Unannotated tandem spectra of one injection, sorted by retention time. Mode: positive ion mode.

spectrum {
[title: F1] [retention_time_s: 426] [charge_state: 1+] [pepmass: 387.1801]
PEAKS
mass=97.051 | y=3.6
mass=105.058 | y=100.0
mass=119.054 | y=6.1
mass=127.018 | y=16.8
mass=145.008 | y=4.5
mass=233.059 | y=5.3
mass=245.081 | y=4.2
mass=263.048 | y=18.2
mass=265.091 | y=10.6
mass=281.113 | y=48.9
mass=369.211 | y=4.1
}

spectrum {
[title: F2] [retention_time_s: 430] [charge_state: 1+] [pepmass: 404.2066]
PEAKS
mass=345.333 | y=3.8
mass=347.313 | y=3.9
mass=360.246 | y=10.7
mass=387.296 | y=15.2
mass=388.201 | y=100.0
}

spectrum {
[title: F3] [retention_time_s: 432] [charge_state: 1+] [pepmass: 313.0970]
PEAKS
mass=137.128 | y=5.5
mass=155.056 | y=4.5
mass=181.129 | y=29.3
mass=183.071 | y=5.7
mass=185.140 | y=3.7
mass=195.054 | y=4.1
mass=201.181 | y=6.5
mass=205.188 | y=20.8
mass=207.090 | y=4.7
mass=209.177 | y=5.8
mass=210.054 | y=3.9
mass=213.146 | y=9.3
mass=224.187 | y=4.9
mass=225.264 | y=13.4
mass=228.008 | y=3.8
mass=229.271 | y=4.2
mass=231.141 | y=5.3
mass=235.147 | y=7.0
mass=237.198 | y=7.5
mass=238.276 | y=4.9
mass=249.245 | y=9.6
mass=253.158 | y=37.4
mass=254.205 | y=5.0
mass=257.276 | y=5.7
mass=267.237 | y=17.7
mass=268.183 | y=6.0
mass=269.103 | y=5.2
mass=270.030 | y=4.4
mass=271.324 | y=9.9
mass=272.151 | y=4.2
mass=277.220 | y=6.9
mass=281.251 | y=11.1
mass=282.991 | y=4.9
mass=285.258 | y=8.1
mass=294.285 | y=11.6
mass=295.181 | y=100.0
}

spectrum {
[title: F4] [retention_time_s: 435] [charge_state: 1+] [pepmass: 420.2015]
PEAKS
mass=283.105 | y=21.4
mass=292.200 | y=10.8
mass=320.153 | y=3.0
mass=336.298 | y=6.5
mass=360.288 | y=3.5
mass=362.294 | y=3.3
mass=374.168 | y=7.6
mass=385.238 | y=9.1
mass=388.243 | y=6.9
mass=389.285 | y=8.3
mass=400.878 | y=4.3
mass=402.431 | y=38.8
mass=403.296 | y=100.0
}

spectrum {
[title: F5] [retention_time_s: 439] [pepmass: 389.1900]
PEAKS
mass=96.978 | y=5.3
mass=105.088 | y=100.0
mass=106.052 | y=56.8
mass=107.103 | y=16.9
mass=119.040 | y=7.9
mass=120.054 | y=5.1
mass=126.999 | y=15.0
mass=128.013 | y=9.1
mass=129.005 | y=6.0
mass=145.079 | y=4.1
mass=235.055 | y=4.9
mass=247.176 | y=3.3
mass=263.065 | y=3.7
mass=264.139 | y=10.8
mass=265.110 | y=15.0
mass=266.215 | y=5.6
mass=267.151 | y=13.2
mass=271.241 | y=4.5
mass=281.137 | y=7.7
mass=282.144 | y=25.9
mass=283.136 | y=50.8
mass=330.346 | y=3.2
mass=333.239 | y=38.9
mass=371.248 | y=18.6
mass=372.307 | y=5.8
}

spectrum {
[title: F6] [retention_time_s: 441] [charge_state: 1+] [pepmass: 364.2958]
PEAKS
mass=99.062 | y=21.0
mass=123.047 | y=9.3
mass=224.235 | y=10.4
mass=231.284 | y=10.5
mass=247.214 | y=17.9
mass=248.162 | y=12.5
mass=251.175 | y=11.4
mass=262.192 | y=11.6
mass=263.081 | y=6.6
mass=264.296 | y=11.5
mass=265.202 | y=8.9
mass=266.238 | y=9.5
mass=277.232 | y=10.6
mass=280.203 | y=23.1
mass=281.297 | y=12.0
mass=283.155 | y=6.1
mass=290.046 | y=8.9
mass=304.250 | y=20.8
mass=305.110 | y=32.2
mass=306.101 | y=18.0
mass=307.142 | y=14.3
mass=308.096 | y=7.4
mass=311.222 | y=7.3
mass=313.075 | y=7.0
mass=318.229 | y=17.1
mass=319.175 | y=20.8
mass=320.269 | y=12.7
mass=322.900 | y=7.7
mass=328.221 | y=8.2
mass=329.264 | y=14.6
mass=334.740 | y=9.1
mass=336.304 | y=26.9
mass=337.231 | y=7.9
mass=346.219 | y=100.0
mass=347.246 | y=69.2
mass=349.678 | y=11.1
}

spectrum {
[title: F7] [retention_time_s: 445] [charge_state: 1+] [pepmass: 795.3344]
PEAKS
mass=323.263 | y=17.3
mass=365.273 | y=16.5
mass=392.162 | y=12.5
mass=400.229 | y=16.4
mass=409.259 | y=100.0
mass=449.255 | y=22.7
mass=467.767 | y=31.8
mass=471.211 | y=37.5
mass=480.355 | y=13.7
mass=487.007 | y=21.3
mass=489.298 | y=27.9
mass=490.422 | y=23.2
mass=503.114 | y=15.4
mass=513.288 | y=48.9
mass=525.764 | y=24.5
mass=536.939 | y=25.2
mass=539.445 | y=14.0
mass=555.423 | y=14.5
mass=563.517 | y=14.2
mass=567.167 | y=24.7
mass=605.403 | y=23.4
mass=635.531 | y=15.2
mass=665.310 | y=45.1
mass=667.681 | y=20.8
mass=674.126 | y=40.4
mass=675.528 | y=37.6
mass=677.687 | y=24.3
mass=710.555 | y=35.4
mass=735.303 | y=26.8
mass=737.285 | y=28.9
mass=740.257 | y=16.1
mass=751.217 | y=46.5
mass=763.776 | y=31.5
mass=767.932 | y=96.0
mass=777.421 | y=79.9
mass=786.781 | y=23.6
}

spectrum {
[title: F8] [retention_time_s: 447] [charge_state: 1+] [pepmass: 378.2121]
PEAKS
mass=97.065 | y=76.1
mass=99.044 | y=78.6
mass=101.059 | y=38.6
mass=106.884 | y=21.7
mass=111.080 | y=42.1
mass=113.059 | y=28.9
mass=115.075 | y=48.1
mass=123.080 | y=31.9
mass=131.069 | y=34.0
mass=142.099 | y=32.5
mass=234.085 | y=23.1
mass=248.125 | y=39.9
mass=292.202 | y=44.5
mass=294.137 | y=36.9
mass=294.181 | y=44.1
mass=356.157 | y=18.5
mass=360.263 | y=100.0
}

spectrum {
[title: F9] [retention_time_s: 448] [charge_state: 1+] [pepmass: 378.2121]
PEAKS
mass=85.091 | y=5.6
mass=95.110 | y=20.7
mass=97.084 | y=23.3
mass=99.054 | y=34.6
mass=101.117 | y=17.9
mass=111.144 | y=22.1
mass=113.062 | y=38.8
mass=115.086 | y=28.5
mass=123.086 | y=19.1
mass=137.066 | y=9.1
mass=141.176 | y=20.9
mass=142.106 | y=10.4
mass=143.046 | y=6.3
mass=155.106 | y=7.4
mass=157.021 | y=15.8
mass=231.144 | y=6.0
mass=247.166 | y=5.6
mass=248.251 | y=20.6
mass=276.194 | y=7.0
mass=277.279 | y=16.7
mass=285.275 | y=9.8
mass=292.221 | y=7.0
mass=294.184 | y=43.9
mass=303.224 | y=5.6
mass=315.266 | y=8.0
mass=318.154 | y=9.1
mass=319.177 | y=8.9
mass=320.090 | y=8.5
mass=332.346 | y=14.2
mass=337.160 | y=5.5
mass=342.283 | y=9.9
mass=343.142 | y=6.8
mass=350.399 | y=6.2
mass=360.266 | y=100.0
mass=361.258 | y=93.9
mass=362.089 | y=5.6
}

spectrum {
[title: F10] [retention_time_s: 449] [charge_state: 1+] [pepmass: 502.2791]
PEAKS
mass=116.052 | y=100.0
mass=387.167 | y=6.1
mass=401.217 | y=26.2
mass=402.212 | y=9.1
mass=425.350 | y=3.4
mass=442.271 | y=16.0
mass=443.141 | y=12.0
mass=467.279 | y=7.3
mass=484.226 | y=13.8
mass=485.335 | y=21.0
}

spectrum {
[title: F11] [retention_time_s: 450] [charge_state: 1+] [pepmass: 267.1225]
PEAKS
mass=105.040 | y=29.7
mass=111.006 | y=4.3
mass=113.047 | y=5.3
mass=119.050 | y=11.6
mass=121.037 | y=72.9
mass=123.091 | y=5.9
mass=129.008 | y=20.1
mass=131.096 | y=6.7
mass=137.064 | y=6.3
mass=139.089 | y=3.1
mass=147.009 | y=32.6
mass=154.980 | y=3.5
mass=169.078 | y=4.5
mass=193.137 | y=7.3
mass=207.035 | y=4.2
mass=209.167 | y=5.5
mass=210.224 | y=5.1
mass=211.158 | y=4.3
mass=221.130 | y=3.9
mass=231.120 | y=13.0
mass=249.132 | y=100.0
}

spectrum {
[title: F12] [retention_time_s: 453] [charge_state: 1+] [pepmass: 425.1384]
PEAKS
mass=119.009 | y=7.6
mass=123.150 | y=7.7
mass=153.186 | y=9.0
mass=184.975 | y=10.6
mass=222.176 | y=7.2
mass=237.200 | y=9.0
mass=239.201 | y=11.7
mass=263.126 | y=7.9
mass=267.225 | y=11.4
mass=277.269 | y=8.5
mass=279.214 | y=13.5
mass=281.169 | y=10.2
mass=289.108 | y=100.0
mass=294.241 | y=9.2
mass=295.197 | y=12.1
mass=307.235 | y=7.2
mass=309.289 | y=9.4
mass=319.156 | y=7.5
mass=322.218 | y=26.8
mass=323.178 | y=74.9
mass=324.264 | y=44.1
mass=337.235 | y=11.6
mass=351.251 | y=36.8
mass=353.201 | y=6.8
mass=365.156 | y=24.5
mass=366.149 | y=12.7
mass=367.303 | y=24.8
mass=379.301 | y=12.2
mass=380.419 | y=30.8
mass=381.370 | y=26.6
mass=382.145 | y=7.9
mass=389.332 | y=17.1
mass=393.361 | y=10.5
mass=406.315 | y=9.3
mass=407.248 | y=95.4
mass=408.388 | y=31.3
}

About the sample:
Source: Homo sapiens
Instrument: LTQ Orbitrap Velos
Material: primary human airway epithelial cells
Extract: MPLEx chloroform/methanol, organic phase
Method: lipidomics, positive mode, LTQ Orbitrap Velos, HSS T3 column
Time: 36 h
Treatment: mock infection
Study: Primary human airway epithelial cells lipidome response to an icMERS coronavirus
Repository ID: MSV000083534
